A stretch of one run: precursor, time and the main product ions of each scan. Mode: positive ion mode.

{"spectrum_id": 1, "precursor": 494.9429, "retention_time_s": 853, "moz": [151.154, 251.115, 270.254, 271.235, 283.162, 298.270, 350.246, 382.272, 385.118, 394.393, 408.259, 413.381, 415.369, 436.194, 449.220, 450.400, 453.142, 476.277, 476.448, 477.345, 478.348, 493.179], "ab": [157, 182, 999, 163, 615, 180, 154, 209, 392, 287, 165, 263, 327, 169, 271, 197, 312, 183, 239, 478, 231, 153]}

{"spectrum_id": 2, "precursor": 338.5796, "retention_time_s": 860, "moz": [111.098, 125.126, 135.103, 142.146, 149.120, 151.173, 163.159, 165.156, 177.164, 191.175, 205.212, 207.092, 219.160, 233.190, 234.100, 240.234, 254.221, 268.260, 303.291, 304.322, 321.287, 322.277], "ab": [73, 61, 47, 50, 80, 79, 57, 40, 72, 82, 61, 42, 121, 43, 48, 55, 89, 67, 841, 249, 999, 217]}

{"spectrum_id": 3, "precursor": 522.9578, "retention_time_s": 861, "moz": [196.022, 254.241, 268.246, 269.252, 270.317, 271.331, 296.116, 298.339, 299.362, 346.148, 351.214, 406.460, 517.085], "ab": [30, 32, 31, 49, 596, 143, 30, 999, 265, 23, 43, 36, 22]}

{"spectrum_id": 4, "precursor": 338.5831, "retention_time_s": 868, "moz": [109.103, 111.057, 121.096, 135.179, 137.124, 149.098, 150.104, 163.197, 177.112, 181.083, 184.976, 193.188, 219.220, 221.220, 223.147, 240.193, 247.269, 254.280, 303.285, 304.319, 321.271, 322.114], "ab": [65, 82, 54, 106, 90, 219, 41, 192, 53, 53, 63, 72, 98, 60, 43, 127, 57, 117, 999, 186, 805, 58]}

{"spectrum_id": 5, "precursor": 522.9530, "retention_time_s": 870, "moz": [255.173, 270.306, 271.315, 285.186, 297.069, 298.362, 299.372, 365.148, 381.243, 395.246, 407.272, 409.261, 423.118, 447.341, 461.321, 463.231, 465.359, 476.405, 477.377, 483.116, 504.077, 506.240], "ab": [94, 776, 159, 82, 273, 999, 231, 71, 111, 67, 182, 103, 91, 64, 117, 187, 354, 110, 63, 77, 181, 73]}

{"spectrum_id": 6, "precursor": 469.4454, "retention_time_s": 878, "moz": [210.115, 230.227, 241.097, 283.154, 299.122, 328.228, 339.098, 340.159, 343.326, 349.116, 354.846, 370.303, 378.695, 386.164, 392.142, 405.858, 418.806, 419.181, 424.248, 440.427, 451.270, 452.330], "ab": [458, 478, 394, 999, 387, 462, 527, 472, 458, 359, 459, 393, 415, 460, 496, 410, 402, 341, 340, 439, 810, 931]}

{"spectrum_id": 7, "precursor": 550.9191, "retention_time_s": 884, "moz": [177.063, 265.166, 283.276, 296.281, 298.333, 335.178, 343.257, 357.040, 379.057, 393.127, 408.415, 425.174, 465.201, 466.273, 493.196, 506.334, 507.286, 532.293, 532.949, 533.283, 534.201, 535.377], "ab": [45, 59, 42, 64, 999, 51, 62, 67, 33, 85, 72, 46, 58, 54, 62, 42, 32, 47, 53, 39, 75, 303]}

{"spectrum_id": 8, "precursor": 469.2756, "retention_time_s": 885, "moz": [197.113, 212.209, 230.224, 254.125, 256.084, 270.177, 287.235, 299.728, 329.138, 337.053, 339.182, 355.046, 413.431, 419.866, 426.710, 440.739, 449.331, 450.658, 450.968, 451.334, 452.354, 467.194], "ab": [785, 151, 223, 234, 309, 168, 170, 306, 338, 269, 219, 205, 146, 161, 201, 304, 180, 219, 159, 524, 177, 999]}

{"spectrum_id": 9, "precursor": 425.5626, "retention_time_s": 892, "moz": [187.147, 203.115, 225.022, 239.178, 284.991, 297.084, 298.116, 309.209, 312.053, 324.209, 339.178, 349.241, 368.272, 381.360, 384.250, 403.400, 407.206, 407.867, 408.782, 409.247, 410.209, 419.146], "ab": [344, 433, 340, 513, 274, 503, 256, 295, 238, 470, 332, 526, 511, 846, 461, 462, 999, 766, 630, 834, 272, 235]}

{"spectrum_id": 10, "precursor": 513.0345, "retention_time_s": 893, "moz": [255.081, 256.250, 283.133, 283.994, 284.289, 309.178, 327.171, 339.397, 382.053, 383.209, 466.650, 471.062, 473.231, 477.351, 483.022, 492.087, 493.146, 493.324, 495.036, 496.292, 497.263, 511.196], "ab": [848, 354, 342, 126, 112, 83, 282, 90, 95, 85, 99, 197, 228, 424, 115, 106, 92, 133, 225, 253, 120, 999]}

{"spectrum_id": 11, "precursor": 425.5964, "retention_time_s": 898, "moz": [215.189, 225.115, 226.022, 227.272, 247.084, 260.147, 277.147, 279.303, 336.898, 355.234, 359.117, 368.115, 379.278, 382.209, 384.053, 390.178, 396.869, 399.240, 407.360, 408.055, 408.998, 409.249], "ab": [193, 159, 379, 420, 173, 247, 129, 112, 149, 100, 123, 171, 561, 137, 192, 110, 174, 130, 999, 174, 134, 443]}

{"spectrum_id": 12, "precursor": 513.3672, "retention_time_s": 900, "moz": [177.027, 201.959, 215.114, 256.106, 257.297, 283.262, 284.242, 289.153, 327.141, 362.990, 369.177, 373.203, 401.166, 446.935, 468.194, 471.273, 473.358, 477.344, 495.237, 495.887, 497.476, 513.366], "ab": [260, 222, 344, 663, 336, 521, 473, 230, 999, 253, 265, 294, 222, 265, 334, 249, 330, 524, 612, 494, 361, 502]}

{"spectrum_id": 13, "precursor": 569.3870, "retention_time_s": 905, "moz": [213.073, 255.111, 256.175, 271.133, 313.169, 314.186, 327.230, 371.143, 495.194, 497.242, 513.217, 523.364, 532.260, 550.416, 551.363], "ab": [39, 362, 46, 254, 999, 157, 26, 50, 27, 35, 39, 57, 25, 23, 32]}

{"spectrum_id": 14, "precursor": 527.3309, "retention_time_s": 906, "moz": [177.862, 197.143, 213.006, 255.115, 256.122, 270.238, 283.268, 327.160, 328.207, 407.209, 409.178, 424.116, 442.242, 443.387, 460.210, 471.245, 484.991, 487.291, 509.067, 510.339, 511.342, 525.344], "ab": [153, 205, 119, 999, 222, 259, 202, 692, 111, 117, 102, 121, 161, 135, 123, 149, 122, 175, 399, 265, 169, 188]}

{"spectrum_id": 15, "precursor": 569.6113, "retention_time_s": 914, "moz": [254.084, 255.217, 265.136, 271.167, 284.121, 297.303, 311.177, 313.061, 313.226, 327.189, 371.139, 452.428, 483.051, 491.147, 496.340, 507.365, 511.170, 521.414, 524.867, 535.336, 551.277, 553.500], "ab": [150, 420, 282, 322, 250, 153, 234, 999, 485, 286, 267, 169, 158, 162, 272, 177, 349, 308, 204, 240, 249, 331]}

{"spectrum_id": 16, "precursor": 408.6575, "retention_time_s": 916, "moz": [123.053, 134.079, 162.062, 172.137, 183.236, 190.109, 195.167, 258.053, 263.085, 283.130, 287.096, 359.366, 363.259, 364.287, 366.308, 371.145, 374.178, 380.365, 381.365, 390.204, 391.278, 404.088], "ab": [43, 162, 224, 84, 76, 285, 169, 84, 50, 999, 71, 50, 186, 156, 62, 94, 73, 47, 72, 112, 213, 51]}

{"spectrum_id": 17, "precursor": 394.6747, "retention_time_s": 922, "moz": [134.091, 135.173, 252.233, 282.142, 322.250, 323.212, 324.185], "ab": [999, 133, 38, 64, 250, 293, 46]}

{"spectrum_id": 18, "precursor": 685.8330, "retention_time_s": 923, "moz": [266.865, 331.259, 405.127, 405.326, 430.959, 447.272, 507.397, 511.366, 515.294, 521.063, 546.210, 572.334, 597.272, 599.216, 601.334, 615.275, 617.491, 627.053, 640.304, 648.328, 652.366, 668.275], "ab": [102, 122, 468, 397, 144, 94, 187, 135, 999, 96, 123, 182, 159, 322, 107, 102, 202, 109, 196, 101, 94, 122]}

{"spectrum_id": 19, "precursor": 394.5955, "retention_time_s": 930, "moz": [134.096, 135.116, 199.086, 211.115, 213.121, 241.089, 253.097, 267.164, 268.152, 269.175, 270.141, 291.137, 306.235, 309.153, 322.185, 323.269, 324.222, 335.309, 336.134, 373.918, 376.809, 377.275], "ab": [999, 66, 67, 111, 106, 98, 82, 136, 892, 433, 86, 72, 87, 59, 209, 296, 93, 220, 145, 49, 55, 93]}

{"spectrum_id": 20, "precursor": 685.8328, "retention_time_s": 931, "moz": [355.147, 357.116, 389.023, 403.303, 405.116, 425.224, 429.041, 467.397, 469.178, 477.960, 515.320, 537.180, 561.022, 593.684, 598.187, 602.428, 634.897, 640.148, 640.555, 641.339, 643.145, 674.805], "ab": [269, 196, 220, 208, 248, 433, 196, 186, 210, 249, 999, 211, 491, 190, 522, 259, 432, 659, 251, 598, 208, 446]}

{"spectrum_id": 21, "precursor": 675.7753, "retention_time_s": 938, "moz": [336.107, 336.959, 337.182, 339.060, 350.089, 386.653, 390.209, 391.085, 422.116, 542.272, 549.248, 550.308, 563.240, 563.419, 586.241, 595.270, 618.209, 619.241, 631.423, 637.428, 659.307, 670.404], "ab": [696, 193, 278, 565, 408, 192, 225, 244, 297, 204, 298, 296, 999, 311, 183, 182, 227, 229, 788, 236, 340, 203]}

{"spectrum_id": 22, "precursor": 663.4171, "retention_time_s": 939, "moz": [218.097, 336.132, 337.095, 354.110, 449.290, 450.147, 495.256, 496.205, 504.459, 543.392, 549.227, 550.251, 551.265, 552.011, 552.257, 601.452, 607.279, 608.304, 609.186, 619.339, 620.333, 661.459], "ab": [176, 344, 75, 75, 113, 65, 393, 258, 76, 289, 624, 115, 930, 136, 274, 64, 999, 470, 88, 64, 169, 153]}

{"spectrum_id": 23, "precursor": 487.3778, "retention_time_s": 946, "moz": [215.928, 255.022, 303.022, 305.141, 314.962, 352.678, 359.084, 397.150, 426.303, 430.333, 430.470, 441.024, 441.227, 445.246, 446.386, 447.265, 450.709, 457.178, 459.741, 471.276, 477.308], "ab": [21, 25, 38, 169, 28, 22, 27, 21, 25, 36, 34, 36, 45, 999, 117, 72, 25, 58, 39, 30, 20]}

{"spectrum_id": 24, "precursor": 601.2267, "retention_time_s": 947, "moz": [176.930, 251.212, 263.143, 283.147, 321.147, 339.251, 349.106, 350.083, 371.290, 375.209, 415.061, 444.360, 459.279, 459.513, 483.298, 540.491, 545.386, 559.133, 561.243, 561.376, 565.241, 599.240], "ab": [42, 26, 20, 29, 22, 23, 448, 86, 21, 20, 29, 31, 43, 67, 27, 33, 57, 33, 89, 21, 26, 999]}

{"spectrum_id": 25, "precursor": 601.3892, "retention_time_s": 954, "moz": [244.147, 283.091, 305.084, 340.147, 349.155, 350.212, 351.178, 369.397, 375.244, 415.205, 416.147, 459.379, 465.459, 523.428, 541.183, 542.334, 557.333, 561.212, 561.422, 582.304, 583.394, 599.495], "ab": [85, 75, 50, 51, 980, 168, 54, 91, 73, 75, 117, 317, 56, 69, 73, 82, 93, 251, 156, 50, 59, 999]}

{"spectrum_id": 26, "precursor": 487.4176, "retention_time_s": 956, "moz": [139.085, 170.059, 194.991, 219.116, 238.990, 277.212, 295.084, 305.044, 309.147, 320.241, 339.105, 340.209, 387.178, 415.356, 427.272, 429.234, 441.305, 445.196, 446.218, 447.318, 471.236, 474.057], "ab": [28, 46, 31, 35, 44, 38, 43, 118, 39, 37, 43, 44, 36, 33, 34, 43, 51, 999, 156, 55, 80, 29]}

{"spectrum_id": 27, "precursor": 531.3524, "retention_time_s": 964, "moz": [267.053, 306.991, 345.091, 349.001, 349.241, 351.274, 365.025, 436.376, 437.304, 438.928, 484.682, 485.246, 489.210, 493.376, 494.393, 495.454, 512.683, 514.267, 515.211, 516.085, 516.554, 529.209], "ab": [124, 118, 75, 114, 89, 111, 105, 272, 97, 131, 226, 329, 168, 999, 613, 105, 83, 85, 129, 96, 78, 98]}

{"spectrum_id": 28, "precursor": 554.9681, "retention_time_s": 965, "moz": [242.022, 270.276, 283.197, 309.272, 313.220, 314.092, 327.120, 335.787, 355.059, 371.095, 371.382, 453.903, 461.303, 467.241, 471.278, 492.459, 507.198, 511.293, 519.351, 520.240, 520.403, 537.113], "ab": [106, 296, 195, 128, 254, 107, 157, 124, 111, 166, 164, 107, 227, 165, 206, 106, 138, 395, 999, 213, 161, 156]}

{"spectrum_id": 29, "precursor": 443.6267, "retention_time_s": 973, "moz": [126.115, 142.897, 251.115, 261.093, 292.991, 313.290, 315.180, 316.178, 331.146, 333.029, 363.120, 384.805, 385.264, 387.272, 397.125, 399.241, 403.367, 409.178, 424.240, 425.257, 427.202, 427.377], "ab": [249, 313, 304, 999, 530, 656, 251, 402, 244, 281, 463, 280, 608, 365, 306, 369, 394, 453, 239, 276, 628, 272]}

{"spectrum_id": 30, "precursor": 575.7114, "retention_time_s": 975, "moz": [205.053, 297.366, 325.212, 326.301, 340.041, 375.108, 393.366, 405.013, 405.236, 427.178, 456.303, 517.248, 530.241, 531.353, 533.226, 535.365, 539.178, 541.365, 546.209, 557.365, 558.430, 559.428], "ab": [636, 271, 345, 285, 360, 385, 359, 585, 398, 395, 642, 375, 289, 390, 929, 999, 326, 309, 378, 310, 792, 363]}

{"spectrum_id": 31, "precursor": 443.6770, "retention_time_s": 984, "moz": [198.897, 261.064, 269.149, 271.155, 280.116, 285.022, 307.147, 315.231, 334.178, 337.115, 377.085, 383.209, 385.271, 387.147, 397.137, 398.741, 399.369, 403.143, 424.242, 425.178, 428.217, 429.053], "ab": [124, 999, 195, 376, 248, 113, 204, 174, 118, 99, 89, 125, 479, 248, 141, 173, 283, 220, 147, 112, 190, 394]}

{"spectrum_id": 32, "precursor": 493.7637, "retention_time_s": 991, "moz": [155.114, 265.095, 268.982, 270.116, 270.310, 273.084, 316.084, 339.303, 362.119, 381.189, 382.311, 389.053, 406.334, 417.317, 418.959, 449.157, 450.366, 452.192, 465.116, 475.053, 476.209, 477.357], "ab": [200, 129, 217, 201, 86, 89, 95, 78, 85, 999, 208, 85, 113, 161, 85, 123, 137, 265, 88, 170, 154, 202]}

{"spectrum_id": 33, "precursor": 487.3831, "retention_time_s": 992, "moz": [145.053, 230.053, 244.173, 255.174, 271.330, 292.053, 294.991, 305.087, 306.151, 315.135, 336.210, 367.189, 372.210, 402.459, 414.240, 441.205, 445.245, 445.828, 446.211], "ab": [32, 21, 71, 36, 26, 23, 29, 121, 35, 86, 27, 24, 20, 22, 22, 57, 999, 35, 194]}

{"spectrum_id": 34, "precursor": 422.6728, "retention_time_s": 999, "moz": [120.094, 134.099, 135.119, 148.104, 149.053, 162.017, 176.111, 195.039, 239.105, 274.103, 296.148, 301.243, 322.242, 323.175, 336.256, 337.242, 338.240, 339.324, 350.232, 351.291, 353.110, 379.353], "ab": [31, 369, 34, 128, 21, 26, 21, 28, 34, 24, 65, 34, 108, 34, 999, 439, 100, 27, 118, 56, 22, 20]}

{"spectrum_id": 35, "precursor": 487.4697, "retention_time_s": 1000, "moz": [178.928, 297.241, 305.125, 306.128, 315.131, 315.897, 362.147, 372.151, 418.022, 423.116, 427.440, 441.256, 445.220, 446.230, 447.177, 468.540, 472.212], "ab": [23, 27, 176, 80, 35, 20, 28, 21, 32, 31, 25, 84, 999, 299, 58, 50, 40]}

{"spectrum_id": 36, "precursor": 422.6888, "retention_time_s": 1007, "moz": [134.147, 135.067, 148.078, 162.211, 296.239, 322.217, 336.239, 337.226, 338.152, 350.283, 351.204, 364.363], "ab": [110, 22, 87, 36, 25, 60, 999, 342, 28, 74, 39, 36]}

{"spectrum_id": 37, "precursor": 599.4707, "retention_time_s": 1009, "moz": [216.990, 220.959, 241.147, 245.084, 257.113, 289.209, 305.088, 321.366, 326.305, 343.086, 349.147, 371.161, 389.366, 449.303, 450.304, 486.397, 525.504, 533.218, 543.490, 564.397, 570.772, 581.085], "ab": [291, 457, 493, 556, 314, 331, 366, 349, 360, 477, 452, 999, 351, 503, 849, 660, 310, 662, 354, 378, 648, 356]}

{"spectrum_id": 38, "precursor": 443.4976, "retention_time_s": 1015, "moz": [156.084, 186.959, 198.053, 217.209, 229.834, 234.992, 261.176, 261.990, 269.084, 271.022, 309.272, 319.180, 356.835, 357.089, 399.368, 399.996, 407.366, 407.681, 409.147, 422.272, 427.134, 428.459], "ab": [383, 276, 443, 283, 568, 301, 999, 232, 256, 270, 527, 536, 245, 428, 330, 469, 314, 478, 337, 802, 762, 250]}

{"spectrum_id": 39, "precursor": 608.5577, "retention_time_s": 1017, "moz": [268.926, 307.210, 322.741, 327.147, 338.990, 354.935, 394.182, 403.102, 429.147, 461.209, 462.335, 469.147, 494.210, 507.241, 532.928, 539.334, 551.526, 569.303, 577.647, 589.210, 589.526, 591.179], "ab": [487, 579, 252, 363, 211, 999, 573, 366, 305, 325, 260, 900, 318, 220, 532, 266, 241, 510, 307, 262, 280, 303]}

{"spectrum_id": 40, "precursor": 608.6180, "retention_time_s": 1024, "moz": [185.147, 268.837, 304.741, 307.147, 354.985, 395.178, 455.241, 463.334, 466.397, 511.116, 519.530, 529.491, 535.240, 541.365, 552.553, 563.615, 565.053, 567.335, 571.385, 580.179, 591.333, 598.210], "ab": [199, 231, 368, 150, 999, 94, 361, 167, 134, 236, 230, 110, 229, 243, 106, 104, 165, 91, 128, 175, 557, 470]}

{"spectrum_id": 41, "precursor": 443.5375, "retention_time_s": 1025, "moz": [159.147, 211.095, 219.146, 261.064, 262.023, 269.209, 301.210, 313.116, 344.240, 352.366, 362.079, 372.178, 387.303, 397.254, 398.164, 403.459, 416.437, 417.429, 425.303, 427.022, 427.246, 428.954], "ab": [163, 154, 158, 999, 295, 345, 129, 183, 126, 212, 143, 121, 146, 174, 382, 127, 159, 156, 152, 127, 143, 442]}

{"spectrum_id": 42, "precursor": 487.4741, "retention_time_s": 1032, "moz": [237.147, 305.078, 309.209, 315.035, 316.272, 327.104, 341.209, 367.256, 368.209, 372.209, 429.241, 441.197, 442.282, 443.249, 445.284, 446.214, 446.391, 471.282], "ab": [27, 110, 53, 67, 28, 47, 64, 36, 27, 33, 43, 66, 39, 32, 999, 138, 49, 41]}

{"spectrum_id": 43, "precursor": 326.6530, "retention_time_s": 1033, "moz": [111.105, 144.052, 155.178, 171.209, 177.991, 184.178, 187.171, 215.990, 243.991, 280.022, 281.990, 283.272, 285.116, 296.299, 309.334, 311.022, 323.741], "ab": [162, 39, 144, 475, 151, 197, 999, 224, 131, 138, 71, 148, 246, 44, 112, 166, 147]}

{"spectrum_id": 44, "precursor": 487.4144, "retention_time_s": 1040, "moz": [162.928, 228.928, 271.101, 281.180, 304.956, 336.098, 336.991, 339.085, 345.202, 367.208, 368.334, 385.153, 432.272, 439.466, 441.931, 443.994, 444.182, 445.233, 446.182, 459.212, 471.056, 477.457], "ab": [88, 33, 26, 31, 133, 49, 48, 40, 31, 80, 69, 46, 44, 30, 35, 44, 45, 999, 314, 34, 72, 76]}

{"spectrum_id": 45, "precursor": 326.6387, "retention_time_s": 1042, "moz": [131.053, 158.928, 187.240, 232.855, 235.960, 239.115, 248.990, 250.053, 254.178, 256.053, 268.239, 292.056, 299.084, 308.333, 310.333, 311.084, 317.022], "ab": [312, 320, 283, 23, 361, 376, 346, 409, 214, 374, 103, 239, 999, 217, 211, 498, 136]}

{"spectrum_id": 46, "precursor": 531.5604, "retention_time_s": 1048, "moz": [239.178, 267.022, 300.084, 335.179, 349.068, 362.334, 367.084, 387.240, 400.993, 441.241, 464.774, 467.178, 476.787, 485.246, 489.069, 489.254, 490.222, 496.459, 512.396, 513.334, 514.389, 524.334], "ab": [150, 146, 137, 180, 999, 167, 140, 163, 141, 211, 199, 182, 267, 151, 354, 216, 243, 140, 135, 137, 277, 319]}

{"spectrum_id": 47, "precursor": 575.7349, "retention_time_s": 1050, "moz": [207.178, 265.214, 297.272, 316.026, 321.303, 340.175, 393.052, 393.174, 427.071, 449.116, 455.385, 482.053, 492.084, 517.480, 519.366, 533.207, 533.620, 534.209, 535.242, 546.991, 555.187, 559.365], "ab": [323, 326, 308, 528, 340, 610, 999, 372, 505, 308, 828, 414, 417, 741, 456, 873, 362, 316, 552, 535, 359, 898]}

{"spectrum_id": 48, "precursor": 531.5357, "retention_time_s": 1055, "moz": [251.241, 289.209, 292.990, 349.153, 359.241, 410.963, 415.335, 424.677, 449.303, 471.272, 478.022, 485.360, 485.805, 486.687, 489.133, 490.130, 509.929, 512.459, 513.335, 515.261, 517.054, 529.834], "ab": [116, 138, 121, 999, 158, 200, 106, 113, 201, 100, 331, 172, 148, 101, 222, 328, 217, 163, 117, 351, 241, 185]}

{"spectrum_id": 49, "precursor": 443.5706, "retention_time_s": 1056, "moz": [146.991, 218.084, 244.020, 245.053, 261.089, 262.116, 273.110, 273.741, 295.866, 298.241, 307.148, 312.211, 323.116, 363.241, 385.345, 399.054, 400.785, 408.709, 419.834, 427.121, 428.805, 433.209], "ab": [245, 316, 999, 270, 454, 288, 226, 493, 248, 244, 294, 381, 474, 254, 322, 262, 296, 280, 292, 551, 606, 389]}

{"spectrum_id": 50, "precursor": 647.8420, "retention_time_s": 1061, "moz": [189.101, 234.982, 273.091, 291.078, 296.293, 329.131, 347.138, 367.154, 385.211, 386.191, 435.241, 441.282, 442.291, 483.023, 535.287, 591.378, 592.274, 601.314, 603.151, 604.178, 615.866, 629.233], "ab": [54, 103, 64, 108, 251, 192, 281, 73, 320, 64, 53, 999, 255, 53, 105, 410, 225, 51, 95, 88, 67, 144]}

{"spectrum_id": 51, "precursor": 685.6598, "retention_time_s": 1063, "moz": [214.115, 292.335, 355.000, 393.059, 429.035, 430.070, 431.043, 497.210, 535.147, 543.741, 581.142, 605.417, 638.426, 639.317, 640.214, 640.414, 660.960, 661.716, 665.668, 666.414, 668.183, 674.547], "ab": [146, 162, 271, 133, 999, 309, 165, 267, 160, 184, 147, 157, 211, 311, 219, 168, 272, 316, 153, 200, 205, 179]}

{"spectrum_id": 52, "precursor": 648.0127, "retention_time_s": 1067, "moz": [235.021, 273.099, 291.076, 292.128, 296.311, 326.372, 329.148, 347.168, 385.200, 386.210, 403.183, 423.213, 441.248, 442.258, 443.349, 479.247, 535.269, 591.317, 592.348, 603.372, 628.487, 628.871], "ab": [125, 53, 197, 50, 91, 46, 193, 181, 375, 108, 33, 62, 999, 300, 36, 55, 81, 474, 179, 42, 35, 34]}

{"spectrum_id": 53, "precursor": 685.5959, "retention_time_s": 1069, "moz": [268.974, 301.177, 355.016, 356.050, 356.996, 393.408, 403.359, 428.954, 430.003, 430.961, 455.250, 530.272, 611.220, 637.315, 638.261, 638.422, 639.354, 640.229, 640.619, 665.469, 666.603, 667.103], "ab": [186, 274, 352, 191, 188, 206, 252, 999, 523, 236, 185, 224, 242, 196, 647, 237, 572, 397, 247, 211, 336, 239]}

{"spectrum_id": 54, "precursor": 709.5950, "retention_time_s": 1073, "moz": [429.260, 447.147, 487.006, 521.196, 571.194, 588.379, 607.262, 619.216, 631.232, 631.487, 637.245, 638.222, 653.239, 654.187, 655.290, 663.311, 664.175, 693.278, 694.285, 695.257, 696.876, 707.601], "ab": [31, 26, 36, 24, 37, 26, 31, 47, 32, 52, 30, 30, 167, 59, 83, 32, 33, 999, 457, 607, 27, 25]}

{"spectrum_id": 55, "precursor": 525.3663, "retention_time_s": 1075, "moz": [283.165, 324.243, 327.196, 341.242, 381.272, 396.178, 420.147, 442.105, 445.309, 446.094, 446.386, 447.229, 449.206, 462.492, 462.996, 476.362, 478.173, 480.983, 503.180, 508.060, 508.701, 510.443], "ab": [157, 219, 645, 292, 168, 170, 200, 283, 999, 219, 283, 235, 212, 303, 161, 356, 208, 247, 163, 186, 158, 250]}

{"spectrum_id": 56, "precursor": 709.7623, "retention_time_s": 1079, "moz": [317.053, 441.151, 516.087, 525.276, 543.875, 631.343, 632.349, 637.144, 653.240, 654.269, 655.182, 662.369, 663.289, 664.115, 664.510, 690.979, 691.552, 693.255, 694.241, 695.293], "ab": [21, 31, 25, 29, 23, 41, 26, 23, 153, 102, 26, 39, 77, 22, 39, 48, 22, 999, 340, 416]}

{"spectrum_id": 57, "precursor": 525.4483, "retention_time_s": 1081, "moz": [306.991, 322.178, 327.169, 401.182, 410.366, 420.960, 434.178, 445.264, 463.178, 474.868, 483.872, 487.889, 489.585, 490.106, 494.303, 494.759, 501.588, 505.125, 505.292, 507.224, 511.616, 523.149], "ab": [113, 161, 273, 185, 166, 152, 210, 999, 177, 129, 175, 107, 109, 124, 143, 275, 110, 196, 149, 174, 175, 171]}

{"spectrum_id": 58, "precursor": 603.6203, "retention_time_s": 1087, "moz": [247.209, 261.209, 337.240, 339.178, 386.678, 449.178, 480.866, 484.428, 503.959, 514.059, 533.977, 561.311, 562.232, 563.272, 567.053, 576.055, 581.053, 584.297, 584.858, 585.292, 586.130, 593.678], "ab": [142, 227, 188, 162, 149, 132, 171, 184, 132, 175, 340, 999, 220, 177, 149, 198, 164, 287, 139, 405, 583, 374]}

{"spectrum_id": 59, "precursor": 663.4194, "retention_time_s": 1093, "moz": [216.115, 336.151, 449.195, 495.222, 496.256, 543.101, 543.381, 549.342, 550.261, 551.269, 552.323, 553.391, 565.334, 583.304, 585.178, 607.359, 608.252, 619.345, 620.307, 623.742, 644.407, 661.378], "ab": [126, 405, 202, 698, 124, 119, 777, 255, 155, 982, 636, 123, 142, 150, 141, 999, 331, 147, 285, 201, 126, 119]}

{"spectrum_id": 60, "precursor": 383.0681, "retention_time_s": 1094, "moz": [155.147, 247.053, 281.085, 283.201, 284.065, 285.111, 295.928, 300.005, 301.714, 301.916, 303.800, 304.334, 306.084, 307.865, 319.759, 323.094, 328.210, 336.147, 337.068, 352.857, 353.094, 361.053], "ab": [179, 196, 204, 212, 999, 236, 100, 208, 229, 102, 450, 154, 209, 262, 249, 338, 114, 185, 653, 263, 152, 463]}

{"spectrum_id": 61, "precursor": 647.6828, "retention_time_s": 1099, "moz": [273.090, 296.307, 329.217, 330.088, 331.085, 347.103, 385.307, 441.247, 441.355, 442.265, 464.866, 528.291, 535.178, 549.238, 549.621, 549.933, 571.746, 591.313, 592.220, 603.218, 628.085, 642.616], "ab": [91, 169, 88, 88, 82, 260, 343, 999, 162, 616, 90, 97, 127, 199, 107, 139, 94, 418, 189, 198, 141, 99]}

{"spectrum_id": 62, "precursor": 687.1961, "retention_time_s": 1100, "moz": [309.211, 352.053, 360.086, 455.345, 456.272, 461.335, 492.178, 501.116, 544.064, 555.260, 599.419, 605.715, 606.382, 608.240, 640.324, 641.355, 641.685, 643.241, 667.320, 668.258, 668.527, 685.099], "ab": [427, 399, 780, 404, 577, 660, 467, 530, 721, 754, 433, 413, 561, 559, 448, 650, 715, 527, 551, 999, 459, 793]}

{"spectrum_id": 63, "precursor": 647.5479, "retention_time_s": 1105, "moz": [291.072, 322.022, 326.241, 328.917, 329.152, 361.117, 385.206, 387.209, 441.227, 442.199, 527.358, 528.211, 535.211, 546.897, 588.584, 591.294, 592.420, 601.959, 603.157, 611.397, 620.816, 629.117], "ab": [136, 111, 111, 116, 146, 109, 235, 145, 999, 240, 112, 130, 144, 137, 125, 323, 269, 140, 123, 120, 251, 223]}

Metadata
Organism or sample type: Fungi
Acquired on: amaZon X
Preparation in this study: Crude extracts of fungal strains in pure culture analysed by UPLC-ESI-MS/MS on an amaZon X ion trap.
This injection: material: crude extract of pure fungal culture; setting: root endosphere isolate; method: UPLC-ESI-MS/MS, amaZon X
Data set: Metabolomics-based chemotaxonomy of root endophytic fungi - UPLC-ESI-MS/MS dataset
MassIVE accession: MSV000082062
